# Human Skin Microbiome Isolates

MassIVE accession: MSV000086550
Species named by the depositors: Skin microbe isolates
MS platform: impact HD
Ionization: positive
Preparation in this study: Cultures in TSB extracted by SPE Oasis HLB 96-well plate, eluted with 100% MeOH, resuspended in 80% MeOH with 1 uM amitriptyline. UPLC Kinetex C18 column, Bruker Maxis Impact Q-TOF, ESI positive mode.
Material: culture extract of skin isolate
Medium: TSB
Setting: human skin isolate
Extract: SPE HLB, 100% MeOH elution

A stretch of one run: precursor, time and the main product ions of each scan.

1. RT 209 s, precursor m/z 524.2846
peak_mz: 70.029 130.038 155.037 169.054 181.076 197.051 215.121 225.122 226.127 266.115 282.147 283.151 310.144 311.147 395.221 396.224 411.196 412.199
height: 18 28 29 76 56 14 95 64 18 37 93 20 100 26 59 14 38 13

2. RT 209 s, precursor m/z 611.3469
peak_mz: 70.029 116.042 171.127 197.109 199.088 199.124 227.086 229.137 245.098 246.100 259.140 287.138 296.185 342.172 344.172 455.261 583.323 584.326
height: 14 13 22 20 14 42 26 14 100 13 23 21 24 20 43 22 49 17

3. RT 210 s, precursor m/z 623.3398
peak_mz: 70.029 156.115 171.128 183.128 212.085 229.137 230.140 281.136 331.944 393.963 413.970 415.966 455.982 475.991 477.985 540.004 541.008 558.015
height: 16 13 9 15 15 70 10 12 13 20 13 13 19 20 37 100 11 34

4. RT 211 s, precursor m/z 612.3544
peak_mz: 70.029 171.127 197.108 199.088 199.125 227.086 229.101 245.099 296.185 298.200 342.173 344.172 345.175 427.265 455.261 472.288 583.324 584.326
height: 13 64 16 36 99 55 20 51 14 15 36 100 20 16 35 16 77 29

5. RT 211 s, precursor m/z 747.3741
peak_mz: 70.029 86.063 116.042 136.050 183.128 211.126 233.112 234.115 261.109 262.112 279.122 372.184 376.179 377.182 469.241 470.244 604.313 632.309
height: 7 7 7 4 4 6 100 16 46 8 10 9 29 7 16 5 5 4

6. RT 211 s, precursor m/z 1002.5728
peak_mz: 213.142 217.116 229.138 245.113 286.164 376.216 383.222 384.224 399.197 408.186 473.273 530.295 620.344 627.351 628.354 790.418 791.422 1002.572
height: 6 7 24 8 9 7 100 21 6 6 6 7 8 50 17 17 7 36

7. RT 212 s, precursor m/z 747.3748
peak_mz: 70.029 86.063 116.042 136.049 169.111 183.128 211.126 229.138 233.112 234.115 261.109 262.112 279.122 372.184 376.179 377.182 469.240 470.243
height: 10 8 8 5 6 5 8 10 100 16 43 8 10 10 26 6 13 4

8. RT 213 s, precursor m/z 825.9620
peak_mz: 199.089 227.086 229.138 230.098 244.113 296.185 326.197 331.151 344.172 345.175 395.259 455.261 583.324 584.327 626.355 707.411 725.422 726.425
height: 14 34 19 27 52 16 16 17 100 15 14 14 50 16 14 22 51 20

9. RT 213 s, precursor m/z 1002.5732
peak_mz: 183.127 211.125 217.115 229.138 230.097 244.113 245.109 286.164 326.196 344.171 365.212 383.221 384.224 478.264 627.352 628.357 790.417 1002.567
height: 8 12 11 40 12 19 14 11 19 11 9 100 19 9 43 14 15 30

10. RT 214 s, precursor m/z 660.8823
peak_mz: 70.029 169.111 197.109 199.088 227.086 229.101 245.099 247.112 296.185 326.160 342.171 344.172 345.175 395.258 455.261 492.315 583.323 584.326
height: 9 14 26 24 49 18 14 8 37 7 15 100 19 16 16 8 34 12

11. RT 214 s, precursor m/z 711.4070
peak_mz: 197.109 199.088 227.085 229.101 229.137 230.098 247.113 298.164 326.196 342.172 344.172 345.175 397.237 455.261 496.310 497.312 583.323 584.326
height: 6 21 43 13 13 6 8 14 8 9 100 20 24 12 27 8 32 13

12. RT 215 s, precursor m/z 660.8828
peak_mz: 70.029 169.111 197.109 199.088 227.086 229.102 229.137 245.101 247.113 296.185 342.172 344.172 345.175 395.258 455.261 492.315 583.323 584.325
height: 11 15 30 26 52 19 14 13 8 40 18 100 19 19 19 9 35 13

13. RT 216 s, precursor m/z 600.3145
peak_mz: 70.029 116.041 120.053 183.128 184.131 211.125 227.086 229.137 230.097 247.103 248.107 263.123 275.100 276.103 326.197 342.171 344.172 372.159
height: 10 14 6 49 7 38 7 19 7 100 13 7 44 7 12 7 6 9

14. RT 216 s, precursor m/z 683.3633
peak_mz: 70.029 86.063 183.128 197.109 211.125 213.068 215.122 229.137 230.097 231.099 244.114 245.108 263.125 326.197 340.152 344.172 355.175 360.183
height: 16 12 17 8 14 10 10 35 100 11 11 11 18 10 7 7 11 27

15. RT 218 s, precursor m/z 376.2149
peak_mz: 91.022 105.039 106.035 118.036 132.054 146.036 174.106 175.109 217.115 218.119 227.100 231.132 232.135 236.064 259.129 263.124 264.128 293.103
height: 6 2 32 20 4 3 100 14 28 4 3 24 4 4 6 45 8 4

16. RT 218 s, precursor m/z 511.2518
peak_mz: 70.029 130.038 227.101 228.104 229.138 255.098 256.101 283.095 284.097
height: 3 12 100 17 9 88 18 20 4

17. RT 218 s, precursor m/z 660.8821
peak_mz: 70.029 120.053 169.111 183.128 197.109 211.126 227.086 229.138 245.098 246.101 296.184 342.172 344.172 427.265 455.261 472.288 583.322 584.327
height: 12 11 11 11 11 12 14 13 100 11 13 25 23 10 24 10 41 15

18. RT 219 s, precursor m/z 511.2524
peak_mz: 70.029 130.038 227.101 228.104 229.138 255.098 256.101 283.095 284.098
height: 4 15 100 17 7 80 16 18 4

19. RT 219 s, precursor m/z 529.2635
peak_mz: 70.029 130.038 227.101 228.104 229.138 255.098 256.101 283.095 284.098
height: 3 9 88 15 13 100 20 26 7

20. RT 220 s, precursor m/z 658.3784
peak_mz: 70.029 120.053 183.129 211.125 217.115 229.138 230.097 245.098 246.102 313.165 337.214 342.171 365.210 427.265 455.261 472.287 583.323 584.326
height: 13 11 12 12 9 17 37 100 10 17 12 24 13 10 21 9 39 16

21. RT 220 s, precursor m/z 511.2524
peak_mz: 70.029 116.042 130.038 227.101 228.104 229.138 250.046 252.061 252.134 255.098 256.101 267.073 268.059 268.092 269.060 283.095 284.097 335.140
height: 5 2 14 100 17 9 3 3 7 78 15 8 14 6 2 18 3 8

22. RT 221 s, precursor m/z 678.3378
peak_mz: 70.030 116.042 183.128 184.131 211.126 212.129 229.138 240.035 258.048 325.131 326.134 326.197 327.200 353.127 354.130 450.184 451.187 563.271
height: 4 10 51 6 49 7 11 4 18 100 20 22 5 48 12 9 3 5

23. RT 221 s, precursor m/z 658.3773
peak_mz: 70.029 120.053 183.128 211.125 227.086 229.138 230.096 244.114 245.098 246.101 313.165 326.197 342.172 344.173 365.211 455.261 583.323 584.324
height: 18 11 19 16 12 36 34 10 100 12 10 10 20 11 11 20 36 11

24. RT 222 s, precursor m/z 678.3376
peak_mz: 70.029 116.042 183.128 184.132 211.126 212.129 229.138 240.036 258.047 325.131 326.134 326.197 327.200 353.127 354.130 450.184 451.187 563.271
height: 3 10 49 6 45 6 8 5 18 100 19 20 4 48 10 9 3 4

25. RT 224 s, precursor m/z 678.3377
peak_mz: 70.029 116.042 183.128 184.132 211.126 212.128 229.138 240.036 244.113 258.047 325.130 326.133 326.197 327.200 353.127 354.129 450.183 563.270
height: 4 10 54 6 43 6 11 3 3 19 100 19 20 5 51 12 8 3

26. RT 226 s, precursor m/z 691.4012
peak_mz: 183.128 211.126 222.106 227.085 229.137 250.104 326.197 335.198 342.172 344.173 363.194 364.196 455.260 460.251 573.339 583.323 688.404 689.407
height: 55 100 26 35 33 82 81 23 23 59 88 22 25 33 55 52 65 34

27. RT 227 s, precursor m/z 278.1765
peak_mz: 91.022 105.040 115.025 117.041 129.043 155.062 178.056 179.064 191.065 192.071 193.080 203.066 204.073 205.082 217.083 218.091 233.116 278.176
height: 45 52 13 62 22 39 29 33 100 26 15 30 32 54 12 65 73 35

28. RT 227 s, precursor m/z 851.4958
peak_mz: 86.063 169.111 183.127 197.109 211.126 229.138 231.153 244.113 324.218 326.196 338.125 409.202 437.198 438.200 441.302 550.285 607.307 630.841
height: 23 50 29 16 45 24 58 18 19 14 40 54 100 24 47 41 18 17

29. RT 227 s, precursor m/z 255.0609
peak_mz: 154.041 155.040 181.055 182.057 209.052 210.055 227.064 228.068 255.060
height: 23 4 100 12 55 8 81 11 3

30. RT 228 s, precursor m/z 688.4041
peak_mz: 116.042 183.128 211.126 212.129 222.106 229.138 250.104 251.107 316.133 326.197 335.197 344.172 363.194 364.198 460.249 573.338 583.327 688.401
height: 16 67 81 14 46 37 100 14 16 49 22 12 69 16 24 26 12 21

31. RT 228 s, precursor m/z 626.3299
peak_mz: 70.029 116.042 183.128 184.131 188.025 206.037 211.126 212.129 229.138 273.121 274.124 301.118 302.121 326.197 327.199 398.175 399.178 623.032
height: 5 10 52 6 5 13 39 6 7 100 17 58 11 13 3 15 4 7

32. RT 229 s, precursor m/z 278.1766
peak_mz: 91.022 105.039 115.025 117.041 129.043 155.061 178.056 179.064 191.065 192.071 193.080 203.066 204.074 205.082 218.091 233.115 234.118 278.176
height: 47 54 14 65 22 40 27 38 100 27 15 34 35 56 71 79 14 42

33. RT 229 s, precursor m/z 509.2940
peak_mz: 70.029 110.042 116.042 120.053 156.078 183.128 206.037 211.124 227.100 229.138 245.099 255.098 273.121 274.123 281.135 282.138 301.119 331.119
height: 52 8 44 11 22 23 14 8 16 22 14 9 71 10 100 27 17 7

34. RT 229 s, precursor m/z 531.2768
peak_mz: 70.030 110.042 116.041 227.098 229.137 251.122 255.095 266.113 273.120 280.131 281.133 308.128 321.132 348.180 388.214 434.221 435.223 531.277
height: 9 6 10 11 28 12 6 9 9 41 6 14 20 27 16 36 12 100

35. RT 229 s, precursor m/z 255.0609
peak_mz: 154.041 155.039 181.055 182.042 182.058 209.052 210.057 227.064 228.068
height: 21 4 100 8 11 49 5 73 8

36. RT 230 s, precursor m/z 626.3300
peak_mz: 70.029 116.042 178.040 183.128 184.132 188.025 206.037 211.126 212.129 229.137 273.121 274.124 301.117 302.120 326.196 398.175 399.178 623.032
height: 6 10 4 53 6 6 14 38 5 11 100 17 51 10 12 13 4 11

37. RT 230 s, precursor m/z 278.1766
peak_mz: 91.022 105.039 115.025 117.041 129.043 155.061 178.056 179.063 191.065 192.071 193.080 203.067 204.074 205.082 217.083 218.091 233.115 278.176
height: 44 55 13 68 23 39 31 36 100 25 16 28 32 52 14 72 68 30

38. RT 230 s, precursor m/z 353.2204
peak_mz: 70.029 86.063 110.039 116.040 167.037 185.051 186.034 195.038 210.046 211.032 213.045 228.061 229.045 247.103 257.044 351.170 351.205 353.220
height: 10 7 8 12 9 18 13 9 7 15 7 13 38 11 9 17 35 100

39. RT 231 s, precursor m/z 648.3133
peak_mz: 70.029 116.041 183.128 211.126 229.138 230.096 244.113 295.103 348.179 438.167 461.269 505.249 532.271 551.257 552.262 645.360 646.363 648.312
height: 8 10 9 7 24 6 17 15 16 7 12 10 19 24 8 51 21 100

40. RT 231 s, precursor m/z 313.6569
peak_mz: 70.029 86.063 109.070 116.042 160.027 167.040 178.039 183.126 185.050 188.025 205.052 206.037 207.041 213.047 217.056 273.121 274.124 301.118
height: 9 4 3 19 5 3 16 3 8 13 4 33 5 3 3 100 17 11

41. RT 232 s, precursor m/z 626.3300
peak_mz: 70.029 116.042 183.128 206.037 211.125 229.137 230.096 230.141 273.121 274.124 282.131 301.117 302.120 326.196 398.173 541.006 623.031 624.033
height: 15 16 60 15 43 37 10 7 100 17 9 52 10 16 14 9 74 14

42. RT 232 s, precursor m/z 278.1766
peak_mz: 91.022 105.040 117.041 129.043 155.061 167.038 178.056 179.063 185.051 191.066 192.070 203.067 204.072 205.081 217.082 218.092 233.115 278.176
height: 44 73 63 24 45 24 34 34 27 100 29 36 37 60 17 75 90 39

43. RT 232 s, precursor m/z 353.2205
peak_mz: 70.028 96.048 120.049 123.027 137.083 151.088 165.079 179.096 180.020 180.100 207.092 210.047 235.091 236.095 247.103 351.168 351.205 353.220
height: 2 4 3 13 5 2 3 100 2 10 7 2 50 7 8 3 14 15

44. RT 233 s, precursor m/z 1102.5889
peak_mz: 227.085 229.138 244.113 245.102 313.165 326.197 344.172 365.209 383.221 384.224 399.195 476.235 583.324 594.320 627.349 628.352 790.416 926.504
height: 10 39 9 14 20 14 33 10 100 20 12 11 15 12 56 21 12 9

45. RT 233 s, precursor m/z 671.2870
peak_mz: 70.029 116.042 183.128 229.137 250.081 252.062 253.065 268.093 269.098 278.079 279.082 280.131 296.090 297.094 361.119 425.121 426.125 443.133
height: 7 5 6 31 9 81 16 29 5 100 20 17 61 15 10 41 11 16

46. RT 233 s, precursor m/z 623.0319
peak_mz: 183.129 211.125 229.138 273.121 289.930 326.196 331.944 351.951 393.963 413.971 415.966 455.983 475.990 477.985 540.004 541.007 558.015 623.032
height: 9 7 16 10 7 10 10 8 22 13 13 18 22 36 100 9 29 100

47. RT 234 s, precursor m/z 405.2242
peak_mz: 70.029 116.042 130.038 147.052 169.111 211.106 211.162 223.127 227.085 229.117 239.160 243.133 244.113 293.173 324.198 342.209 370.204 391.260
height: 28 26 77 53 29 27 46 95 40 62 35 77 100 27 69 73 31 36

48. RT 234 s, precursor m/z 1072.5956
peak_mz: 227.086 229.137 230.097 244.114 245.098 326.196 344.172 345.175 383.221 583.322 584.329 594.316 823.421 824.423 926.502 927.504 1069.554 1070.559
height: 14 13 11 13 19 15 100 14 11 41 15 12 20 10 35 15 30 24

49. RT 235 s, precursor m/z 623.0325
peak_mz: 116.042 183.127 229.138 273.121 289.932 326.197 331.943 351.951 393.963 413.971 415.968 455.981 475.989 477.985 540.004 541.006 558.015 623.032
height: 5 7 10 5 8 6 13 9 22 15 14 18 21 36 100 12 33 93

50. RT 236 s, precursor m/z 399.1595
peak_mz: 167.038 181.054 185.050 186.054 195.035 213.047 214.051 248.103 249.106 266.114 267.117
height: 15 2 36 4 7 21 3 13 3 100 21

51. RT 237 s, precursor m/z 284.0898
peak_mz: 140.024 167.038 168.041 185.050 186.054 195.035 213.047 238.082 239.084
height: 8 89 12 100 12 7 21 27 2

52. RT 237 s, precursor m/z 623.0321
peak_mz: 183.128 206.037 211.125 229.137 273.121 301.118 326.196 331.943 393.963 398.174 413.970 415.965 455.983 475.990 477.985 540.004 558.016 623.032
height: 35 10 28 11 40 28 10 11 20 11 14 13 17 21 38 97 30 100

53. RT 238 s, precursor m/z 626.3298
peak_mz: 70.029 116.042 183.128 184.131 188.025 206.037 211.125 212.128 229.138 273.121 274.124 301.118 302.121 326.196 398.175 399.179 623.032 624.033
height: 9 14 76 10 17 23 55 8 12 100 17 62 12 16 23 6 20 4

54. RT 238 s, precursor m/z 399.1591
peak_mz: 167.038 168.041 185.050 186.052 195.036 213.047 214.049 248.102 249.105 258.048 266.114 267.117 268.120 294.112 325.129 326.131
height: 10 3 30 3 7 19 3 14 3 4 100 19 2 4 8 2

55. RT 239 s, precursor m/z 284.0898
peak_mz: 120.054 130.974 140.023 148.987 167.038 168.041 185.050 186.053 195.034 213.048 214.049 238.080
height: 3 3 10 3 83 12 100 13 6 22 2 22

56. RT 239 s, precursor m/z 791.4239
peak_mz: 70.029 116.041 183.128 211.125 229.138 230.141 244.113 258.049 325.130 326.134 326.195 353.127 354.130 439.286 440.288 450.184 563.269 791.419
height: 7 4 24 12 100 13 7 7 76 13 7 63 12 16 4 11 9 7

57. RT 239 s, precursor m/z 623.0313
peak_mz: 70.029 116.042 183.128 184.131 188.025 206.037 211.126 229.138 273.121 274.124 301.117 302.120 326.196 398.175 477.986 540.004 558.014 623.032
height: 9 15 77 6 15 21 54 10 100 12 62 9 17 20 8 23 7 22

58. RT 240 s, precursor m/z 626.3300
peak_mz: 70.029 116.042 183.128 184.131 188.025 206.037 211.125 212.129 229.138 273.121 274.124 301.117 302.120 326.196 327.200 398.175 399.178 623.032
height: 10 14 75 8 18 23 50 7 10 100 16 56 11 15 3 18 4 13

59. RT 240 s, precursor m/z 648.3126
peak_mz: 183.128 211.125 217.102 229.137 244.113 251.121 296.090 324.087 348.180 437.183 438.170 439.174 505.251 506.254 551.257 552.259 553.265 648.312
height: 2 2 5 5 3 3 6 14 5 2 8 2 7 2 23 7 2 100

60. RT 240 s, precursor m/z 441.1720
peak_mz: 130.022 167.038 185.050 186.054 195.035 212.063 213.047 214.051 248.102 262.120 266.114 267.118 280.131 281.134 294.110 296.090 297.094 308.127
height: 3 16 38 5 12 8 30 6 10 4 100 22 71 13 5 18 3 5

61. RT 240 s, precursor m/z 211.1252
peak_mz: 70.030 86.063 98.029 114.064 115.026 138.103 154.051 166.042 167.038 168.044 169.053 170.057 183.128 185.052 192.046 193.056 194.058 211.125
height: 10 7 12 7 5 10 16 4 18 9 100 10 6 6 6 88 8 15

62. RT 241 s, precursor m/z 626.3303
peak_mz: 70.029 116.042 183.128 184.131 188.025 206.037 211.126 212.129 229.138 273.121 274.124 301.117 302.121 326.197 398.175 541.006 623.032 624.032
height: 11 16 75 10 17 26 47 6 13 100 16 55 11 13 16 5 34 7

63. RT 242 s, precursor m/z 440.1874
peak_mz: 167.038 185.050 186.053 195.036 212.065 213.047 214.051 224.064 262.119 266.114 267.117 280.131 281.134 296.090 308.128
height: 13 26 4 6 3 26 4 3 4 15 2 100 24 5 8

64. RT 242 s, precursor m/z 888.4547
peak_mz: 70.029 155.057 183.128 227.086 229.137 230.097 230.141 244.112 245.097 286.163 326.197 337.215 344.173 359.151 360.174 383.221 384.224 506.222
height: 9 11 6 6 73 6 12 10 8 16 7 7 12 28 7 100 24 6

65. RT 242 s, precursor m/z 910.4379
peak_mz: 183.127 211.125 215.121 229.139 230.096 244.115 245.100 326.199 344.172 360.186 383.221 535.242 535.749 579.274 583.318 627.349 797.357 910.437
height: 7 12 4 29 6 12 9 12 14 8 8 8 4 6 5 5 8 100

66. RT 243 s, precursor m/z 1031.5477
peak_mz: 227.086 229.137 278.100 279.086 314.126 423.356 754.438 979.487 995.524 996.518 997.499 998.499 999.504 1013.539 1014.525 1015.526 1016.523 1031.549
height: 13 9 6 7 7 17 8 10 17 24 43 21 7 29 75 41 14 100

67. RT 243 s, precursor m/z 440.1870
peak_mz: 130.022 167.038 185.050 186.054 195.035 213.048 214.053 224.064 262.121 266.115 280.131 281.134 282.139 308.128
height: 3 11 24 4 6 20 3 2 3 4 100 26 2 6

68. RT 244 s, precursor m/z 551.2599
peak_mz: 147.052 185.050 213.048 244.113 264.098 280.131 281.134 282.139 292.096 308.127 309.131
height: 5 5 7 11 5 100 23 2 2 31 8

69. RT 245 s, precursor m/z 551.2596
peak_mz: 147.052 185.050 213.048 244.113 264.098 280.131 281.134 282.138 292.096 308.128 309.131
height: 5 6 8 11 4 100 22 2 2 29 8

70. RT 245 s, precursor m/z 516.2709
peak_mz: 70.029 87.022 136.049 137.053 184.185 185.188 199.088 209.171 227.085 233.075 250.103 261.072 278.100 296.111 307.081 314.123 340.250 397.167
height: 10 13 95 11 100 16 20 17 31 16 15 11 19 12 8 15 8 9

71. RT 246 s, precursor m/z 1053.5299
peak_mz: 526.238 535.245 535.747 536.249 536.748 537.239 995.460 996.462 996.516 997.496 1013.533 1014.523 1015.528 1025.465 1026.470 1031.547 1032.549 1053.529
height: 2 41 24 8 2 2 2 2 2 3 2 5 3 4 2 8 4 100

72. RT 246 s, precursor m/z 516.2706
peak_mz: 70.029 87.022 136.049 137.053 184.185 185.188 199.088 209.171 227.085 233.075 250.103 261.073 278.101 296.112 307.081 314.122 340.251 397.164
height: 10 13 92 12 100 13 20 17 33 17 14 15 21 13 9 16 9 11

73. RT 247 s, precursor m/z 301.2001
peak_mz: 73.989 81.036 85.068 87.022 88.006 95.053 96.057 97.992 98.976 109.072 116.005 133.034 142.039 151.123 160.053 186.165 187.168 255.135
height: 10 8 6 37 16 68 6 9 11 14 28 100 9 15 9 81 5 11

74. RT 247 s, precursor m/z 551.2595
peak_mz: 70.029 136.050 147.052 185.049 195.034 213.047 227.086 229.137 244.113 245.114 280.131 281.135 308.127 309.132 436.237 548.362 549.330 549.369
height: 4 3 5 7 3 9 2 5 13 3 100 23 31 7 5 3 6 5
